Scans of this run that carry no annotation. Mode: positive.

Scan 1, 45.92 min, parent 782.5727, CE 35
502.4214   1000 | 520.3869   483 | 599.4485   410 | 751.3814   212 | 641.3751   170 | 652.4185   40

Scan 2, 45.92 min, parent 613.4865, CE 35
595.4343   1000 | 521.4537   482 | 539.4529   295 | 503.4764   219 | 335.3536   122 | 337.3779   112 | 489.4360   112 | 543.3959   88 | 517.4863   88 | 529.3682   87 | 557.4290   73 | 333.3252   72 | 577.4438   68 | 475.4534   66 | 355.2363   54 | 491.4037   49 | 511.3553   49 | 471.5712   49 | 199.2408   48 | 341.3574   48 | 515.4132   46 | 457.5134   45 | 315.3400   45 | 297.3127   45 | 241.2548   45 | 501.3823   42 | 571.3331   42 | 449.3711   41 | 461.3851   40 | 369.3687   39 | 559.4944   38 | 383.4262   38 | 397.3462   38 | 447.3858   37 | 487.2375   36 | 451.5052   36

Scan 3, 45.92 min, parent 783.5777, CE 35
520.4095   1000 | 502.2809   743 | 503.2664   193 | 521.5074   103 | 599.3763   63 | 445.0745   62 | 670.3970   39

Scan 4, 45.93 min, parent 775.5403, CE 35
613.5397   1000 | 757.3917   144 | 739.3275   99 | 721.4091   62 | 679.3101   60 | 645.3072   44 | 557.4504   33 | 335.2768   32

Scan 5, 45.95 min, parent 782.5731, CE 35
502.2901   1000 | 520.3670   233 | 509.0374   37

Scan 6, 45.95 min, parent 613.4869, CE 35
595.4379   1000 | 521.3995   447 | 539.5209   281 | 503.4471   236 | 489.2700   131 | 335.3317   108 | 577.5770   83 | 557.5117   80 | 337.3212   79 | 543.3376   77 | 333.4021   60 | 241.2583   58 | 529.4868   56 | 517.5410   56 | 369.2659   51 | 259.2566   47 | 571.4976   46 | 317.3268   46 | 397.3740   42 | 475.4128   41 | 341.3425   41 | 379.4311   41 | 339.2018   39 | 437.4877   38 | 409.3671   37 | 423.2086   37 | 567.6135   36 | 395.2568   35 | 227.2694   35 | 515.4084   35 | 419.2104   34 | 261.2657   33 | 531.4271   33 | 399.3024   32 | 299.3622   32 | 313.3228   32

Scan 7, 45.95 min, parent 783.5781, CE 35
502.4161   1000 | 520.3269   728 | 503.4803   333 | 566.3126   72 | 684.8261   66 | 599.5046   39

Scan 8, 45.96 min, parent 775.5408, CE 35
613.4238   1000 | 757.4188   215 | 721.3366   136 | 739.4536   114 | 611.6021   103 | 679.5156   80 | 625.4963   68 | 645.3915   45 | 595.4216   35 | 703.2130   31

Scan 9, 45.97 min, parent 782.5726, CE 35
502.3537   1000 | 520.3279   469 | 541.5167   235 | 433.2872   71 | 545.4728   43

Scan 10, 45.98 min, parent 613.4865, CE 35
595.5686   1000 | 521.3849   585 | 539.4727   260 | 503.4174   237 | 489.4559   134 | 337.2480   130 | 577.6030   116 | 335.3536   115 | 557.4697   106 | 543.5058   94 | 531.4411   92 | 517.4918   73 | 529.4431   72 | 415.3992   62 | 471.4326   62 | 259.1566   61 | 333.2875   61 | 241.2381   60 | 339.2619   58 | 461.3425   56 | 397.4273   56 | 369.3477   54 | 477.4810   53 | 383.3296   52 | 475.4395   52 | 387.4291   51 | 491.3734   50 | 525.4769   49 | 501.4860   48 | 511.4639   47 | 559.2762   45 | 515.5589   45 | 451.4302   43 | 393.2946   43 | 261.2246   42 | 355.2580   40

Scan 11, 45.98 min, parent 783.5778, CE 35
502.3965   1000 | 520.1945   459 | 503.5567   170 | 600.2859   90 | 742.4597   84 | 577.4393   79 | 443.0793   66 | 599.4896   48

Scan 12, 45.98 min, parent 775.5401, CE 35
613.5800   1000 | 757.4739   253 | 739.3992   182 | 595.4276   83 | 703.4395   72 | 611.5726   64 | 721.4617   54 | 521.3376   44 | 694.0759   38 | 607.5925   33 | 241.2304   32

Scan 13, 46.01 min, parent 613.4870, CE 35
595.5792   1000 | 521.3994   440 | 539.4857   241 | 503.4276   238 | 335.3069   140 | 489.4063   117 | 543.4317   104 | 529.4830   89 | 337.2778   88 | 517.3200   76 | 461.2839   71 | 557.5307   69 | 317.2974   61 | 333.3440   54 | 577.4365   53 | 323.3453   52 | 397.2834   52 | 315.3821   50 | 501.5074   47 | 443.3648   46 | 525.5344   44 | 295.2329   44 | 439.4173   41 | 297.2719   40 | 369.2991   40 | 379.4140   39 | 531.3654   39 | 355.3851   38 | 515.4166   38 | 475.4591   38 | 511.3946   38 | 477.4323   36 | 433.4819   36 | 493.5463   36 | 341.2947   36 | 491.5291   35

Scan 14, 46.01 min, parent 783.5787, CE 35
502.3066   1000 | 520.3583   838 | 599.5763   205 | 503.4694   78 | 600.2744   57 | 301.0480   48 | 764.4892   34

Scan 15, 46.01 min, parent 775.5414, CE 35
613.5804   1000 | 757.2914   180 | 721.4239   124 | 739.5933   82 | 702.1456   73 | 629.5728   43 | 369.3534   41 | 625.4964   40 | 387.3373   39 | 679.6453   38 | 559.9956   36 | 665.5141   33 | 577.6704   32 | 383.1942   31

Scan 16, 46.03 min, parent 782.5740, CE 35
502.4055   1000 | 520.6386   237 | 331.0887   60 | 599.2824   57 | 765.7245   47 | 523.4401   35 | 443.1238   33

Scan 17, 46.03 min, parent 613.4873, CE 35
595.4604   1000 | 521.4583   409 | 539.4387   254 | 503.3887   187 | 337.3784   122 | 489.3585   122 | 577.5164   115 | 335.2644   94 | 543.5086   88 | 529.3553   72 | 557.5593   63 | 241.2091   58 | 475.3251   58 | 515.4885   57 | 531.5305   51 | 471.4937   48 | 517.3289   45 | 329.3517   45 | 487.4335   43 | 501.4509   43 | 443.4300   39 | 333.3420   38 | 397.4064   38 | 433.3962   37 | 369.3569   37 | 451.3406   36 | 571.5156   36 | 281.2703   36 | 409.3836   36 | 559.4521   35 | 447.3845   34 | 373.3290   33 | 327.3577   32 | 259.2137   32 | 365.4304   32 | 395.4381   31

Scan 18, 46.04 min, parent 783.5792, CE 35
502.3218   1000 | 520.2602   397 | 443.2635   174 | 521.4973   108 | 599.4193   93 | 600.7286   58 | 698.0903   56

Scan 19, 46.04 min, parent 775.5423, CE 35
613.5629   1000 | 757.5760   330 | 721.5523   149 | 739.5904   95 | 756.9207   91 | 611.4909   55 | 744.4252   47 | 758.5304   42 | 568.3187   39 | 439.4813   33 | 539.3859   31

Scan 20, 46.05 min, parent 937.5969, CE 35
681.3586   1000 | 659.3439   627 | 497.2090   154 | 682.4282   144 | 775.4313   111 | 519.3650   97 | 856.4112   92 | 405.1395   70 | 919.2789   62 | 660.2462   57 | 613.4725   47 | 909.8976   46 | 301.1779   39

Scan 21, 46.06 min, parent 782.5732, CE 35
502.4718   1000 | 520.3477   272 | 599.4420   138 | 760.6909   108 | 576.9697   89 | 707.5648   48 | 433.1910   34

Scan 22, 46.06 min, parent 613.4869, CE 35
595.4279   1000 | 521.4977   468 | 539.5523   268 | 503.4549   214 | 337.3210   129 | 557.4923   114 | 335.2209   103 | 543.4590   96 | 529.4443   91 | 489.4064   82 | 333.3301   65 | 577.4570   64 | 477.3237   62 | 501.4588   61 | 383.2734   58 | 461.3596   56 | 559.5074   52 | 517.4559   48 | 315.3055   46 | 571.4948   43 | 299.3020   42 | 475.2877   42 | 515.4072   42 | 471.4754   42 | 435.2784   41 | 401.4091   41 | 241.2581   41 | 447.3710   41 | 437.3629   40 | 341.3465   40 | 511.4772   39 | 531.5363   38 | 259.1665   37 | 411.4085   36 | 497.2582   36 | 487.4131   36

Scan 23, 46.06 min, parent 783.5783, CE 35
502.3171   1000 | 520.4310   385 | 503.4382   223 | 521.3314   106 | 599.2523   71 | 738.6403   68 | 563.4721   46

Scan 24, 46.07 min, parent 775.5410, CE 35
613.4953   1000 | 757.3285   193 | 739.5406   118 | 702.0482   96 | 611.4954   69 | 721.4662   66 | 703.8218   52 | 631.4704   51 | 439.2488   50 | 625.6744   47 | 315.2507   42 | 647.4301   42 | 731.5058   31 | 448.0944   31

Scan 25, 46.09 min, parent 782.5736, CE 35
502.4413   1000 | 520.3149   501 | 641.2531   353 | 764.5989   197 | 599.6148   159 | 285.0613   78 | 501.4267   61

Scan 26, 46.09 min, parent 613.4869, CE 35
595.4442   1000 | 521.4965   395 | 539.5154   260 | 503.5195   226 | 489.2929   146 | 337.3276   127 | 335.3555   118 | 557.5401   69 | 559.6389   68 | 475.4462   61 | 529.3994   59 | 577.4770   59 | 517.4503   56 | 543.4865   55 | 515.4710   55 | 333.3614   54 | 355.4164   49 | 531.5032   49 | 259.3250   49 | 415.3684   47 | 363.2593   45 | 261.3080   44 | 477.4073   42 | 341.4146   42 | 297.3627   39 | 383.3380   38 | 309.1805   38 | 571.4459   38 | 243.2848   37 | 397.3654   36 | 255.2972   36 | 487.4502   35 | 339.3881   35 | 461.4404   35 | 201.1865   33 | 421.3215   33

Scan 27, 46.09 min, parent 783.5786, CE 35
502.3179   1000 | 520.3618   686 | 599.4477   156 | 663.5655   136 | 521.4315   125 | 503.5458   110 | 682.2931   106 | 764.4124   99 | 641.9084   78 | 446.1337   30

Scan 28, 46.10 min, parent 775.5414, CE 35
613.5313   1000 | 757.4470   222 | 721.8541   146 | 611.6418   95 | 612.9082   80 | 701.8489   69 | 405.4384   66 | 739.6530   64 | 529.4851   42 | 665.3969   34 | 571.5044   32 | 479.3255   30

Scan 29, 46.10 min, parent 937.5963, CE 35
681.4164   1000 | 659.3503   610 | 519.2830   184 | 497.6545   139 | 682.5645   137 | 775.5535   112 | 660.5280   102 | 856.4291   88 | 355.3556   47 | 335.1320   41 | 461.3376   40 | 405.0928   31 | 475.0291   30

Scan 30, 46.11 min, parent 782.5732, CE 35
502.4204   1000 | 520.3752   584 | 619.5648   85 | 313.3863   65 | 599.6389   49

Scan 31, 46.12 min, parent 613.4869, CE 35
595.4386   1000 | 521.4751   400 | 539.3964   235 | 503.4286   147 | 335.2852   105 | 489.3117   96 | 543.3932   91 | 577.4887   87 | 529.4155   81 | 337.3395   75 | 557.5075   72 | 517.4926   58 | 259.2041   52 | 461.5369   49 | 491.3603   48 | 355.3583   47 | 475.4419   45 | 327.2289   45 | 515.4011   45 | 559.3881   44 | 369.3644   44 | 241.1429   43 | 333.3169   43 | 295.2750   42 | 435.2967   42 | 351.3994   42 | 323.2595   39 | 397.2578   38 | 281.2703   38 | 501.3505   38 | 379.3481   37 | 419.3931   36 | 531.4693   35 | 261.2751   35 | 585.4757   34 | 349.2009   34

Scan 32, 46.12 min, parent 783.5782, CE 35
502.5537   1000 | 520.3293   528 | 503.3428   237 | 599.2335   108 | 521.1404   73 | 764.4475   56

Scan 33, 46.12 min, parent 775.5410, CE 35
613.5482   1000 | 757.4532   195 | 611.5187   155 | 739.4617   132 | 721.5682   80 | 651.6548   59 | 645.6514   58 | 725.4594   57 | 631.2575   52 | 421.1817   33 | 703.5005   32 | 722.9048   31

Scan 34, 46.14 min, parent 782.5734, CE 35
502.4508   1000 | 520.2672   706 | 702.6545   387 | 761.5323   315 | 476.4116   163

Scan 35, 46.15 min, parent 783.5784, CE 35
502.3835   1000 | 520.3323   586 | 503.2457   288 | 599.4193   83 | 445.9811   46 | 766.2863   39 | 739.0490   32

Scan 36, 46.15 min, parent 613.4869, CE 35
595.4545   1000 | 521.4062   437 | 539.4925   230 | 503.4440   200 | 489.3503   135 | 337.3204   106 | 335.2978   106 | 577.4623   88 | 557.5840   86 | 517.4391   80 | 355.2935   71 | 543.5081   69 | 515.4183   66 | 475.4383   63 | 333.3910   58 | 559.6521   51 | 529.3422   50 | 477.4078   48 | 429.3180   46 | 369.3613   45 | 531.4642   44 | 349.3695   42 | 341.3364   40 | 317.3069   39 | 409.3378   39 | 433.4415   38 | 281.3190   37 | 243.3018   37 | 403.4036   36 | 463.3257   36 | 397.3639   35 | 525.4398   35 | 299.3154   35 | 309.2566   34 | 471.4214   34 | 401.3760   34

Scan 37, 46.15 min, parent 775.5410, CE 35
613.5051   1000 | 757.4216   294 | 611.6642   93 | 753.1695   66 | 673.5944   56 | 739.4653   41 | 685.6596   38 | 629.5034   38 | 641.5059   37 | 607.3183   35 | 479.1456   34 | 593.5526   31

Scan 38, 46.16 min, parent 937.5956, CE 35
681.2933   1000 | 659.3055   288 | 775.4503   137 | 496.9973   68 | 660.3764   67 | 519.4985   50 | 682.2505   44 | 301.3668   32 | 919.5341   30

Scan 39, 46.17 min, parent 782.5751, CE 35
502.3894   1000 | 520.4539   329 | 599.2100   142 | 477.2889   113 | 521.6553   50

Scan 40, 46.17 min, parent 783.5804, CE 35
502.3420   1000 | 520.3018   544 | 521.3986   89 | 503.0326   53 | 671.4689   41

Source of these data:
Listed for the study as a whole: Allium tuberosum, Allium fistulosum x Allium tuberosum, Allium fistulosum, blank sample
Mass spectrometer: LTQ-FT (Thermo Fisher Scientific)
Run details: cultivar: Nakamidori; tissue: leaf; organism: Allium fistulosum x Allium tuberosum
Project: Comaparaive metabolite analysis of three Allium species
Repository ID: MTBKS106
